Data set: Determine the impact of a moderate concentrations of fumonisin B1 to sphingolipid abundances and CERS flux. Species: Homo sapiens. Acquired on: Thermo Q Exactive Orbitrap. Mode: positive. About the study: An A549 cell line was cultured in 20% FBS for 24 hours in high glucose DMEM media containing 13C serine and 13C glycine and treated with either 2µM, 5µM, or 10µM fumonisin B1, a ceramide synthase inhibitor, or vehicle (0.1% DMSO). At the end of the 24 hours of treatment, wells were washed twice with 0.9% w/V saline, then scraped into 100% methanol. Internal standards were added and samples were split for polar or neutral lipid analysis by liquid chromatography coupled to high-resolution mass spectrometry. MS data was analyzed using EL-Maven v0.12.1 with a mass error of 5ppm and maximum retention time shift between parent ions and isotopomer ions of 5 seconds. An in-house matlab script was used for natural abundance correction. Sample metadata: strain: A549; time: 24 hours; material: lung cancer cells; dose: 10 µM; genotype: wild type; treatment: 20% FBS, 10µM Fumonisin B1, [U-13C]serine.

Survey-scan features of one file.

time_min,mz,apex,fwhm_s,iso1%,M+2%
14.78,899.729,2.7e6,10,-,-
14.82,898.727,4.8e6,12,-,-
14.83,878.818,1.3e7,29,60,19
14.83,883.773,1.8e6,29,64,-
14.87,880.719,3.9e6,11,68,22
14.95,1443.008,1.7e6,9,102,43
14.98,922.727,1.7e6,9,58,18
14.98,794.724,2.3e6,14,53,16
15.05,868.740,3.0e6,12,65,-
15.26,1054.298,2.0e6,6,102,92
15.26,1419.009,5.4e6,10,83,38
15.26,1423.964,2.5e6,10,92,-
15.40,947.881,3.5e6,21,65,21
15.52,1445.024,5.9e6,10,89,41
15.52,968.771,3.2e6,11,62,25
15.52,1449.979,2.8e6,10,86,39
15.52,820.740,2.7e6,34,55,16
15.53,894.756,7.7e6,14,65,23
15.59,874.727,2.4e6,12,61,17
15.77,900.743,3.6e6,13,-,-
15.80,901.746,2.0e6,12,-,-
15.80,1471.040,2.2e6,12,91,42
15.94,905.837,4.8e6,43,-,-
15.98,1421.024,2.1e6,9,85,41
16.01,870.755,1.8e6,16,61,21
16.02,904.834,7.4e6,44,-,-
16.07,994.787,2.8e6,13,68,26
16.10,920.771,4.7e6,31,64,22
16.10,954.849,1.7e6,65,-,-
16.13,1128.317,1.9e6,7,107,104
16.15,714.619,1.5e7,12,53,14
16.15,369.352,7.6e6,12,31,4
16.16,719.574,4.8e6,13,57,14
16.21,1447.039,5.3e6,13,84,39
16.21,1451.994,2.5e6,13,90,43
16.27,813.771,3.4e7,11,57,16
16.27,818.726,5.0e6,12,55,-
16.27,540.504,3.5e6,11,34,7
16.34,846.755,2.1e6,42,55,17
16.49,1473.055,2.2e6,13,-,-
16.50,1426.393,2.0e6,12,76,-
16.51,1474.059,2.0e6,13,48,17
16.53,1425.394,1.8e6,12,-,-
16.54,970.787,3.2e6,14,71,26
16.54,896.771,3.2e6,18,-,-
16.56,647.647,2.5e6,12,46,10
16.56,652.603,2.4e6,12,44,11
16.56,897.775,1.9e6,18,-,-
16.57,376.396,4.0e6,12,30,5
16.67,640.603,1.9e6,14,46,-
16.70,645.559,2.2e6,14,42,11
16.78,369.352,4.6e6,21,-,-
16.84,690.619,3.1e6,13,52,13
16.86,1423.040,2.1e6,9,85,39
16.87,695.574,1.6e6,14,51,13
17.01,930.850,1.6e6,55,-,-
17.11,996.803,2.2e6,14,70,25
17.31,796.740,3.6e6,13,53,-
17.47,716.635,2.7e6,15,55,14
17.59,731.693,7.0e6,10,47,12
